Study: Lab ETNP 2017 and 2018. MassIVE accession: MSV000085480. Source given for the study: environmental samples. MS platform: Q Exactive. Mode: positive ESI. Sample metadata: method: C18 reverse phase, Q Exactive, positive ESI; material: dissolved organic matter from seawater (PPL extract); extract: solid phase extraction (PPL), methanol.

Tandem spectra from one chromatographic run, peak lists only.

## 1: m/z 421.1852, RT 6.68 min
173.096 (19)
195.117 (19)
199.112 (19)
211.112 (20)
227.107 (21)
237.128 (19)
241.122 (28)
255.102 (21)
255.138 (26)
269.117 (20)
269.152 (22)
283.133 (28)
287.128 (19)
297.149 (28)
301.143 (19)
311.127 (21)
311.164 (22)
315.159 (32)
325.144 (28)
329.138 (19)
343.154 (44)
357.170 (28)
361.167 (23)
371.151 (22)
375.181 (22)
389.165 (23)
403.177 (34)
421.189 (100)

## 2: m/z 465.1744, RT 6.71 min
213.092 (7)
239.108 (8)
253.123 (10)
257.117 (7)
267.104 (7)
271.133 (7)
281.117 (10)
281.153 (7)
295.133 (12)
299.128 (9)
309.111 (8)
309.148 (7)
313.143 (7)
323.165 (8)
327.122 (11)
327.158 (7)
341.138 (10)
351.159 (7)
355.115 (8)
355.156 (10)
369.172 (8)
387.138 (10)
387.188 (7)
415.184 (8)
433.144 (9)
447.160 (7)
447.215 (9)
465.173 (100)

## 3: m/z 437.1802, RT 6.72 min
211.112 (55)
215.107 (49)
225.127 (47)
227.107 (44)
239.108 (50)
241.123 (45)
253.123 (63)
255.138 (49)
257.117 (45)
267.138 (50)
271.132 (63)
281.117 (63)
285.112 (43)
285.148 (52)
295.133 (50)
299.128 (71)
313.144 (66)
317.139 (47)
327.122 (54)
327.159 (45)
341.138 (88)
345.134 (53)
359.149 (100)
369.132 (47)
373.164 (50)
387.143 (61)
405.156 (63)
419.166 (65)

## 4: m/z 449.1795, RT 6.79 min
173.096 (52)
189.091 (53)
199.112 (52)
215.106 (49)
241.123 (58)
253.123 (49)
265.124 (53)
269.118 (69)
283.133 (59)
293.117 (64)
297.112 (52)
297.148 (76)
301.144 (54)
311.128 (95)
311.164 (54)
325.143 (80)
339.123 (50)
339.159 (60)
343.154 (71)
353.138 (82)
353.176 (58)
357.132 (55)
371.148 (100)
385.162 (67)
389.158 (83)
399.141 (54)
417.155 (82)
431.163 (78)

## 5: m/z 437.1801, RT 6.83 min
157.101 (54)
173.096 (57)
197.096 (54)
215.106 (60)
225.128 (62)
227.107 (53)
239.108 (69)
253.123 (73)
255.138 (54)
257.117 (71)
271.133 (70)
281.117 (72)
285.112 (65)
285.148 (56)
299.128 (100)
313.143 (98)
317.139 (56)
327.123 (84)
327.159 (52)
331.155 (60)
341.138 (80)
341.175 (54)
345.134 (61)
359.149 (96)
387.141 (57)
391.175 (55)
405.155 (85)
419.165 (67)

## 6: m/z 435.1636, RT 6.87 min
211.112 (7)
225.128 (7)
227.107 (7)
241.123 (7)
265.121 (6)
269.116 (9)
269.151 (7)
279.136 (7)
283.132 (11)
283.168 (7)
297.111 (9)
297.147 (11)
311.126 (9)
311.163 (9)
315.121 (7)
325.142 (8)
329.137 (9)
329.174 (7)
339.158 (10)
343.155 (7)
357.136 (9)
357.171 (12)
371.189 (7)
375.142 (8)
403.129 (7)
417.148 (7)
417.198 (11)
435.160 (100)

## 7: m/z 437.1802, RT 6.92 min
157.101 (44)
211.112 (54)
215.108 (47)
225.127 (44)
227.107 (52)
229.123 (45)
239.108 (55)
241.123 (46)
253.123 (73)
255.138 (50)
257.117 (48)
267.104 (46)
281.117 (69)
285.112 (53)
285.149 (53)
299.128 (83)
313.144 (71)
317.138 (55)
327.123 (74)
327.159 (45)
331.155 (56)
341.138 (67)
345.134 (49)
359.149 (100)
377.160 (51)
387.139 (58)
405.153 (53)
419.165 (61)

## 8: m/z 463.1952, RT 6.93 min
95.049 (54)
123.081 (51)
145.101 (51)
173.096 (53)
199.112 (54)
223.113 (57)
227.107 (52)
237.128 (52)
255.138 (57)
265.124 (62)
279.139 (74)
283.133 (60)
297.111 (55)
297.149 (72)
307.133 (66)
311.128 (57)
311.164 (57)
321.148 (51)
325.144 (80)
339.122 (55)
339.159 (81)
367.154 (76)
385.166 (66)
403.176 (52)
413.159 (66)
417.191 (51)
431.178 (89)
445.188 (100)

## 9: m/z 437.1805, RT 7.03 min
211.113 (13)
215.107 (11)
227.107 (12)
239.108 (12)
241.123 (11)
253.123 (16)
257.118 (14)
267.139 (11)
271.133 (15)
281.117 (15)
285.113 (13)
285.149 (12)
299.128 (19)
299.165 (12)
313.144 (18)
317.138 (11)
327.122 (16)
327.160 (12)
331.154 (13)
341.138 (15)
341.176 (11)
345.134 (12)
359.149 (19)
377.160 (14)
387.140 (14)
405.155 (17)
419.165 (17)
437.185 (100)

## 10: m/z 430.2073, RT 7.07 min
167.070 (35)
173.097 (34)
201.091 (34)
215.108 (42)
229.123 (35)
233.117 (40)
247.097 (35)
247.133 (38)
257.118 (46)
261.112 (45)
275.128 (53)
289.107 (37)
289.144 (40)
303.123 (65)
307.122 (34)
317.139 (72)
321.133 (63)
335.149 (100)
345.134 (45)
349.132 (34)
353.162 (57)
363.144 (87)
367.178 (52)
377.158 (43)
381.156 (87)
389.157 (50)
395.173 (79)
413.187 (34)

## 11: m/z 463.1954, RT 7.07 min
109.065 (12)
119.085 (10)
135.081 (10)
147.081 (10)
157.101 (10)
237.129 (12)
265.122 (10)
269.119 (10)
279.138 (17)
283.133 (13)
293.154 (11)
297.149 (12)
307.132 (10)
311.127 (14)
311.165 (10)
321.149 (10)
325.144 (16)
339.159 (16)
343.154 (12)
353.138 (16)
367.151 (12)
371.149 (12)
385.166 (21)
399.180 (12)
413.157 (11)
431.179 (15)
445.189 (14)
463.200 (100)

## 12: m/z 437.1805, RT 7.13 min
109.065 (12)
183.117 (13)
211.113 (15)
215.107 (13)
225.127 (13)
227.107 (12)
229.086 (12)
229.123 (12)
239.107 (16)
253.123 (18)
257.117 (16)
267.138 (14)
271.133 (14)
281.118 (16)
285.148 (15)
295.133 (12)
299.128 (26)
313.144 (17)
327.123 (19)
331.154 (14)
341.139 (20)
345.133 (15)
359.149 (23)
377.160 (16)
387.140 (15)
405.153 (15)
419.165 (15)
437.185 (100)

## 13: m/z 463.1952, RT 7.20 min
93.070 (12)
95.086 (11)
119.085 (12)
133.101 (11)
135.081 (11)
157.101 (12)
173.096 (11)
241.123 (11)
265.122 (12)
283.133 (11)
293.117 (11)
293.154 (11)
297.149 (17)
307.133 (11)
311.127 (14)
321.149 (12)
325.144 (23)
339.160 (14)
353.139 (13)
357.171 (11)
367.153 (16)
385.166 (21)
399.181 (12)
403.179 (12)
413.160 (11)
431.175 (17)
445.183 (17)
463.201 (100)

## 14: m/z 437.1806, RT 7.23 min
119.085 (12)
157.101 (12)
211.112 (14)
227.107 (14)
239.108 (12)
253.123 (14)
257.117 (13)
271.133 (15)
281.118 (13)
281.154 (11)
285.113 (13)
285.149 (13)
295.133 (11)
299.128 (20)
299.164 (12)
313.144 (16)
317.139 (13)
327.123 (17)
327.160 (12)
331.154 (13)
341.139 (17)
341.176 (12)
345.133 (12)
359.149 (21)
359.187 (12)
405.155 (15)
419.166 (14)
437.184 (100)

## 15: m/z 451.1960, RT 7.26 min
203.107 (20)
211.113 (20)
225.128 (21)
239.108 (21)
241.123 (23)
243.102 (22)
243.138 (21)
253.123 (31)
257.117 (19)
267.138 (22)
271.134 (22)
281.117 (24)
281.154 (20)
285.149 (27)
295.132 (23)
299.128 (22)
313.144 (37)
327.160 (26)
341.139 (23)
345.170 (20)
355.155 (41)
359.149 (20)
373.166 (33)
391.178 (20)
401.159 (26)
419.178 (20)
433.187 (22)
451.201 (100)

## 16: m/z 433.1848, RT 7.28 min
119.085 (54)
145.102 (43)
169.101 (43)
171.117 (56)
173.097 (55)
195.117 (39)
199.112 (43)
211.113 (47)
225.128 (40)
227.107 (47)
253.124 (52)
267.139 (65)
281.118 (48)
295.133 (59)
309.149 (66)
313.144 (64)
327.160 (57)
337.144 (55)
341.141 (47)
341.173 (44)
355.154 (98)
355.192 (39)
369.171 (44)
373.165 (50)
383.148 (49)
387.182 (56)
401.162 (64)
415.172 (100)

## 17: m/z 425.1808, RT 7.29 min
157.101 (38)
185.096 (36)
199.112 (35)
217.122 (37)
227.107 (52)
231.101 (33)
241.123 (52)
245.116 (36)
255.102 (44)
255.138 (39)
259.133 (42)
269.117 (63)
273.113 (38)
283.133 (35)
287.128 (70)
301.144 (44)
305.139 (35)
315.123 (56)
315.159 (41)
329.138 (49)
329.176 (38)
333.134 (45)
347.149 (47)
365.162 (36)
375.141 (45)
393.152 (41)
407.165 (39)
425.186 (100)

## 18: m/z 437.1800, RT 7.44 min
171.117 (12)
211.112 (14)
229.122 (11)
239.108 (15)
243.101 (12)
253.123 (12)
255.139 (12)
257.118 (12)
271.133 (16)
281.117 (12)
285.112 (12)
299.128 (17)
313.144 (16)
317.139 (13)
327.122 (16)
327.159 (11)
331.153 (12)
341.138 (11)
341.175 (14)
345.133 (14)
359.146 (18)
359.188 (12)
377.157 (11)
387.138 (11)
391.175 (11)
405.150 (18)
419.161 (11)
437.183 (100)

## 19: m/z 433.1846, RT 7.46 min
109.065 (6)
133.102 (6)
135.081 (6)
161.096 (6)
173.096 (6)
183.117 (5)
209.132 (6)
239.107 (5)
253.123 (7)
267.138 (6)
277.122 (6)
281.153 (6)
295.133 (7)
309.148 (7)
313.144 (8)
327.159 (9)
337.143 (6)
341.142 (6)
341.175 (6)
355.154 (11)
355.190 (6)
373.165 (6)
383.145 (7)
387.180 (6)
401.157 (9)
415.169 (10)
415.214 (7)
433.191 (100)

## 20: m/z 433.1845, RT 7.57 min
107.086 (5)
119.086 (6)
135.081 (5)
189.092 (6)
197.134 (6)
207.118 (6)
209.133 (6)
229.122 (5)
239.108 (7)
239.143 (6)
253.124 (7)
267.138 (8)
281.153 (7)
295.133 (9)
309.148 (7)
313.144 (7)
323.164 (7)
327.160 (8)
337.143 (5)
341.137 (7)
355.154 (11)
369.169 (5)
373.163 (9)
387.176 (6)
401.159 (11)
415.166 (9)
415.223 (6)
433.191 (100)

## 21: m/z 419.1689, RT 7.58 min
133.101 (6)
157.101 (6)
171.117 (6)
211.112 (7)
225.128 (6)
239.107 (8)
253.123 (6)
267.136 (7)
281.116 (9)
281.152 (7)
285.111 (6)
295.131 (8)
295.168 (8)
299.126 (8)
313.142 (8)
323.163 (7)
327.158 (7)
341.141 (11)
341.170 (10)
355.191 (6)
359.147 (7)
359.187 (6)
369.172 (7)
383.187 (7)
387.142 (13)
401.150 (10)
401.202 (9)
419.165 (100)

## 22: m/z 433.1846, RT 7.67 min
109.065 (6)
119.086 (7)
133.101 (7)
161.096 (6)
173.096 (7)
197.132 (6)
253.123 (6)
267.138 (9)
281.153 (7)
295.133 (9)
299.128 (6)
309.149 (7)
313.144 (7)
323.128 (6)
337.142 (7)
337.180 (5)
341.138 (6)
341.175 (6)
355.154 (12)
355.191 (6)
369.169 (6)
369.209 (6)
373.164 (8)
383.145 (6)
401.157 (10)
415.167 (9)
415.214 (6)
433.190 (100)

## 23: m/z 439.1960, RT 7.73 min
157.101 (52)
177.091 (53)
187.111 (52)
199.112 (58)
203.106 (51)
227.107 (77)
229.123 (55)
231.101 (57)
241.123 (87)
245.117 (53)
255.139 (63)
259.132 (61)
269.117 (80)
283.132 (67)
287.128 (71)
301.144 (95)
311.128 (52)
315.128 (52)
315.157 (52)
329.139 (100)
343.154 (72)
347.149 (66)
357.133 (54)
361.166 (81)
389.158 (74)
404.170 (52)
407.173 (54)
421.183 (63)

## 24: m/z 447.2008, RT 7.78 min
83.049 (11)
135.080 (10)
143.085 (10)
157.101 (14)
159.081 (10)
159.117 (11)
171.117 (13)
173.096 (10)
189.091 (11)
203.107 (11)
211.112 (10)
239.107 (11)
253.123 (14)
267.138 (13)
281.153 (12)
309.149 (15)
323.165 (12)
327.159 (11)
341.175 (10)
351.159 (17)
355.155 (15)
369.170 (16)
397.167 (10)
411.180 (12)
415.136 (15)
415.183 (16)
429.188 (26)
447.206 (100)

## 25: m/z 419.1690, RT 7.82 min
119.085 (8)
157.101 (7)
173.096 (6)
213.127 (6)
225.127 (6)
239.107 (8)
253.122 (8)
267.137 (8)
281.116 (9)
281.150 (9)
285.148 (6)
295.131 (8)
313.142 (8)
313.178 (7)
323.163 (8)
327.127 (7)
327.159 (7)
341.139 (9)
341.175 (11)
359.147 (8)
369.172 (7)
373.200 (8)
383.186 (6)
387.141 (10)
387.183 (7)
401.148 (7)
401.201 (7)
419.165 (100)

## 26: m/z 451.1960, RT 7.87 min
107.085 (50)
109.065 (47)
119.086 (57)
161.097 (51)
201.091 (46)
225.128 (52)
229.122 (56)
239.108 (52)
241.123 (56)
243.137 (60)
253.123 (81)
267.138 (64)
271.133 (53)
281.117 (66)
285.112 (48)
295.133 (72)
299.128 (53)
313.143 (79)
327.159 (68)
341.139 (91)
345.170 (51)
355.154 (81)
359.148 (56)
373.165 (100)
391.178 (46)
401.153 (55)
419.171 (85)
433.183 (77)

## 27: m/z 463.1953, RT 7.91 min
107.086 (7)
109.065 (7)
119.086 (9)
123.080 (6)
135.080 (6)
145.101 (6)
149.096 (6)
171.117 (6)
177.091 (6)
211.112 (7)
225.128 (6)
265.122 (8)
279.137 (6)
283.133 (8)
297.149 (6)
311.128 (6)
311.165 (6)
325.143 (7)
339.159 (6)
353.136 (7)
357.169 (6)
371.149 (6)
385.162 (9)
413.197 (6)
427.173 (6)
431.172 (11)
445.175 (8)
463.201 (100)

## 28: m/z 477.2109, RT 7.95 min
93.070 (9)
105.070 (8)
109.065 (10)
119.086 (9)
121.101 (10)
133.101 (9)
135.080 (9)
149.096 (8)
157.101 (9)
173.096 (11)
183.117 (9)
189.091 (10)
195.117 (8)
211.113 (8)
227.107 (8)
237.127 (8)
241.122 (10)
279.138 (10)
297.148 (10)
321.148 (9)
325.143 (10)
325.179 (9)
339.158 (10)
353.175 (8)
367.153 (10)
399.179 (14)
459.204 (13)
477.215 (100)

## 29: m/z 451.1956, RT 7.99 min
95.086 (62)
107.086 (88)
119.085 (71)
133.101 (65)
157.101 (64)
201.091 (62)
213.093 (63)
225.128 (80)
227.107 (75)
229.123 (78)
253.124 (91)
257.117 (70)
267.138 (78)
271.132 (73)
281.117 (72)
285.114 (72)
295.133 (86)
299.128 (65)
299.160 (64)
313.143 (100)
327.158 (65)
341.137 (88)
355.155 (74)
355.190 (63)
359.149 (86)
373.162 (90)
401.154 (67)
419.171 (85)

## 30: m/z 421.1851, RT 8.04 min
119.085 (12)
171.117 (14)
189.091 (11)
223.113 (14)
225.127 (13)
227.108 (11)
229.122 (12)
237.129 (12)
241.123 (19)
255.139 (13)
269.117 (18)
269.153 (13)
283.133 (21)
283.169 (13)
297.149 (19)
301.144 (20)
311.128 (18)
311.164 (14)
315.159 (16)
325.143 (16)
325.181 (11)
329.138 (20)
343.154 (24)
343.191 (14)
371.146 (15)
389.159 (18)
403.169 (15)
421.189 (100)

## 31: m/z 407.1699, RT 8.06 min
157.102 (12)
171.117 (12)
187.112 (12)
213.127 (14)
223.113 (11)
227.107 (20)
241.123 (14)
255.139 (16)
269.118 (14)
269.153 (14)
283.132 (13)
283.167 (12)
287.127 (12)
287.163 (12)
297.148 (12)
301.143 (17)
311.127 (12)
311.163 (17)
315.121 (12)
315.159 (13)
329.137 (22)
329.174 (18)
347.147 (13)
357.169 (13)
375.140 (17)
375.186 (11)
389.199 (16)
407.167 (100)

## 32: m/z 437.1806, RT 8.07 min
107.085 (13)
109.065 (13)
121.101 (12)
145.101 (14)
157.101 (13)
211.112 (14)
215.107 (12)
225.128 (12)
239.108 (13)
243.138 (12)
253.123 (13)
257.118 (18)
267.140 (15)
271.133 (16)
281.122 (14)
281.149 (15)
299.127 (19)
299.164 (19)
313.143 (18)
313.180 (14)
327.123 (14)
327.160 (13)
341.174 (17)
345.134 (13)
359.147 (13)
359.187 (15)
405.148 (17)
437.178 (100)

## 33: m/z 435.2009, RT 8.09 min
107.086 (19)
133.102 (19)
171.117 (22)
173.096 (19)
201.091 (18)
227.107 (18)
237.128 (19)
241.123 (20)
255.139 (26)
269.120 (19)
279.138 (18)
283.133 (26)
297.149 (35)
301.144 (18)
311.128 (20)
311.164 (20)
315.159 (26)
325.144 (24)
329.175 (17)
339.159 (28)
343.155 (21)
357.170 (28)
375.182 (18)
385.167 (24)
399.178 (19)
403.178 (24)
417.190 (29)
435.205 (100)

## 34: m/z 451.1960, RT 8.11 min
107.085 (11)
109.065 (10)
119.086 (15)
135.080 (11)
157.101 (12)
173.096 (11)
187.112 (11)
203.107 (10)
215.107 (12)
225.128 (13)
239.107 (12)
253.124 (10)
257.116 (13)
267.138 (14)
271.133 (11)
281.117 (11)
295.133 (10)
299.128 (13)
313.143 (17)
327.160 (15)
341.139 (12)
355.152 (13)
355.194 (10)
359.149 (13)
373.164 (15)
401.156 (10)
419.169 (17)
451.202 (100)

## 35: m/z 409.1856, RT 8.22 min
95.085 (57)
107.086 (43)
119.086 (42)
133.101 (47)
171.117 (45)
197.132 (42)
201.127 (43)
203.107 (44)
211.112 (47)
215.107 (61)
221.154 (45)
225.128 (60)
229.122 (63)
239.106 (42)
243.138 (70)
253.123 (47)
257.118 (66)
271.133 (94)
285.149 (56)
289.143 (48)
299.128 (61)
303.159 (55)
313.143 (52)
317.138 (59)
331.154 (100)
349.165 (43)
359.149 (66)
377.159 (66)

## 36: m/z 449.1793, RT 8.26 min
107.085 (7)
109.065 (7)
119.086 (8)
121.101 (7)
159.080 (7)
187.112 (7)
223.113 (9)
251.143 (8)
269.117 (7)
269.155 (9)
279.138 (7)
283.133 (8)
283.169 (7)
293.153 (7)
297.148 (8)
311.128 (7)
311.165 (9)
325.180 (7)
339.159 (9)
343.190 (7)
353.176 (8)
357.170 (10)
371.186 (11)
399.181 (10)
417.153 (9)
417.195 (7)
431.211 (8)
449.173 (100)

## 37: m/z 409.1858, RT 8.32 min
119.086 (42)
157.101 (44)
171.117 (38)
173.096 (41)
201.091 (38)
211.113 (52)
213.128 (38)
225.128 (47)
229.122 (55)
239.108 (41)
243.102 (38)
243.138 (57)
253.124 (42)
255.138 (39)
257.116 (51)
257.154 (37)
271.133 (75)
285.149 (48)
289.144 (48)
299.128 (77)
313.143 (48)
317.138 (68)
331.154 (72)
349.164 (43)
359.149 (64)
377.159 (67)
391.173 (49)
409.191 (100)

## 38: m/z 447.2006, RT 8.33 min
107.085 (57)
109.065 (56)
119.086 (58)
133.065 (62)
133.101 (47)
145.101 (53)
157.101 (55)
159.117 (47)
169.102 (47)
171.117 (66)
221.133 (46)
223.149 (52)
225.128 (49)
239.142 (51)
255.138 (51)
267.138 (55)
281.117 (51)
281.152 (47)
309.148 (79)
323.164 (58)
327.159 (64)
341.175 (52)
355.154 (50)
369.171 (68)
397.163 (54)
401.193 (47)
415.174 (69)
429.185 (100)

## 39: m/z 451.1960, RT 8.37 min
109.065 (10)
119.086 (10)
157.101 (11)
171.117 (10)
173.096 (11)
197.133 (11)
229.122 (10)
257.117 (10)
267.138 (14)
271.133 (10)
285.113 (10)
285.149 (11)
295.133 (13)
299.128 (14)
313.144 (16)
327.159 (12)
341.138 (14)
341.175 (12)
355.153 (10)
355.191 (12)
359.149 (13)
373.165 (15)
391.175 (10)
401.159 (11)
415.167 (12)
419.169 (21)
433.177 (12)
451.201 (100)

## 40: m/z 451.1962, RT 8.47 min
109.065 (10)
119.086 (11)
123.080 (9)
133.101 (10)
145.101 (10)
157.101 (9)
199.112 (9)
211.112 (10)
225.128 (9)
229.123 (9)
239.106 (10)
241.123 (10)
253.122 (10)
267.138 (10)
281.118 (9)
295.133 (10)
299.128 (10)
313.144 (9)
313.180 (11)
327.159 (10)
331.155 (9)
341.138 (11)
355.192 (11)
359.149 (10)
373.161 (14)
391.176 (9)
419.168 (13)
451.200 (100)

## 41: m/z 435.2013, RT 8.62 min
107.086 (46)
135.080 (40)
157.101 (46)
159.117 (45)
171.117 (40)
173.096 (41)
211.112 (43)
227.107 (42)
237.127 (41)
241.123 (42)
251.143 (46)
255.137 (55)
269.155 (52)
283.133 (56)
297.148 (75)
311.164 (45)
315.159 (55)
325.143 (57)
329.175 (50)
339.159 (54)
343.154 (66)
357.170 (100)
357.208 (44)
375.183 (61)
385.162 (52)
403.134 (40)
403.175 (63)
417.187 (53)

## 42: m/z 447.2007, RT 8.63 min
107.086 (6)
109.065 (7)
119.086 (9)
121.101 (6)
123.081 (5)
133.101 (5)
145.101 (5)
157.102 (5)
171.117 (5)
173.096 (6)
175.112 (5)
223.112 (6)
227.107 (5)
229.123 (6)
253.122 (6)
295.132 (9)
295.169 (6)
309.148 (9)
323.163 (7)
327.159 (6)
341.175 (7)
355.154 (7)
369.170 (9)
387.181 (5)
415.177 (13)
429.187 (7)
429.230 (8)
447.207 (100)

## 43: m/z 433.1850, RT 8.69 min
109.065 (6)
119.085 (6)
123.080 (5)
135.080 (5)
157.101 (6)
173.096 (5)
187.111 (6)
191.106 (5)
225.127 (6)
237.127 (5)
253.122 (6)
253.158 (6)
267.137 (8)
281.116 (5)
295.132 (10)
295.168 (7)
309.147 (6)
313.142 (8)
337.179 (7)
341.136 (6)
341.174 (5)
355.153 (8)
355.190 (6)
373.162 (8)
401.149 (7)
401.195 (6)
415.217 (10)
433.181 (100)

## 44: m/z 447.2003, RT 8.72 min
107.085 (5)
109.065 (6)
119.086 (6)
123.081 (5)
133.065 (16)
133.101 (6)
135.081 (6)
157.101 (6)
159.081 (6)
159.117 (5)
173.096 (9)
183.117 (6)
267.139 (7)
291.138 (6)
295.134 (6)
309.149 (9)
323.164 (6)
327.159 (7)
351.197 (6)
355.154 (6)
355.192 (5)
369.169 (7)
387.178 (6)
397.203 (5)
415.173 (10)
429.187 (6)
429.230 (7)
447.205 (100)

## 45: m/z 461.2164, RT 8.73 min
95.049 (9)
95.086 (12)
107.086 (14)
119.086 (11)
133.101 (12)
135.081 (9)
147.081 (12)
157.101 (9)
159.117 (9)
161.097 (9)
177.091 (11)
185.096 (12)
185.132 (9)
189.091 (9)
201.091 (10)
225.128 (9)
253.123 (11)
305.153 (10)
323.164 (11)
337.180 (12)
351.158 (11)
365.174 (10)
369.170 (10)
383.185 (17)
411.181 (10)
429.193 (10)
443.204 (19)
461.220 (100)

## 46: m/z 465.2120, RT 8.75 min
93.070 (50)
107.086 (55)
109.065 (72)
119.086 (63)
123.080 (57)
133.101 (58)
135.080 (56)
145.102 (51)
157.101 (63)
159.117 (53)
161.096 (57)
165.091 (50)
173.096 (53)
187.112 (51)
229.123 (69)
241.122 (55)
253.122 (56)
267.139 (65)
295.133 (67)
313.144 (51)
327.159 (83)
341.139 (55)
355.154 (100)
373.164 (50)
387.181 (62)
405.195 (50)
433.191 (91)
447.199 (63)

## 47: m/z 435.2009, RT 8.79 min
107.086 (53)
119.086 (55)
133.101 (51)
157.101 (49)
171.117 (53)
173.096 (60)
177.092 (46)
187.112 (49)
223.112 (48)
237.128 (54)
251.143 (50)
255.138 (61)
269.117 (51)
269.154 (47)
279.139 (56)
283.133 (65)
297.113 (52)
297.149 (65)
311.165 (59)
315.159 (64)
325.144 (76)
329.175 (56)
339.159 (58)
343.154 (63)
357.169 (100)
375.180 (57)
403.176 (76)
417.185 (73)

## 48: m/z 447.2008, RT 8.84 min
107.086 (5)
119.086 (7)
133.065 (14)
145.102 (5)
157.101 (5)
159.080 (5)
159.117 (8)
183.118 (5)
191.107 (5)
199.112 (6)
209.132 (5)
223.148 (5)
225.127 (6)
229.123 (6)
239.107 (5)
253.122 (6)
267.139 (6)
327.159 (6)
341.175 (5)
351.159 (5)
355.154 (6)
369.170 (8)
369.207 (7)
387.178 (6)
387.220 (6)
415.173 (8)
429.192 (7)
447.205 (100)

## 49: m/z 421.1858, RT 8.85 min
107.086 (15)
121.101 (12)
145.101 (12)
157.101 (14)
171.117 (16)
199.111 (11)
237.127 (11)
241.122 (14)
255.138 (16)
269.120 (15)
269.151 (15)
283.132 (18)
283.169 (15)
287.127 (16)
297.148 (12)
301.143 (14)
311.127 (13)
329.137 (17)
329.173 (14)
343.154 (19)
343.189 (17)
361.163 (16)
371.150 (14)
371.186 (12)
385.160 (12)
389.153 (20)
403.216 (18)
421.182 (100)

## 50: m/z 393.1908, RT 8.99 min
107.086 (23)
157.101 (23)
159.117 (25)
171.117 (32)
173.096 (24)
185.133 (24)
199.112 (26)
209.132 (24)
213.127 (28)
227.108 (27)
227.142 (28)
241.123 (37)
255.139 (51)
259.134 (30)
269.123 (26)
269.152 (36)
273.149 (40)
283.133 (34)
287.164 (31)
297.149 (26)
301.144 (50)
315.159 (55)
333.169 (54)
343.155 (40)
357.169 (26)
361.165 (42)
375.180 (40)
393.196 (100)

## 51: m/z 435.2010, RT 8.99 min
95.086 (9)
107.086 (10)
109.065 (11)
203.107 (9)
209.133 (9)
213.128 (9)
215.107 (9)
241.124 (12)
251.143 (10)
255.139 (11)
269.117 (10)
269.154 (9)
283.133 (11)
283.169 (9)
297.148 (13)
311.164 (9)
315.160 (12)
325.143 (12)
325.180 (10)
339.159 (10)
343.154 (10)
357.170 (16)
357.208 (9)
361.166 (9)
375.183 (12)
385.164 (11)
403.177 (15)
435.206 (100)
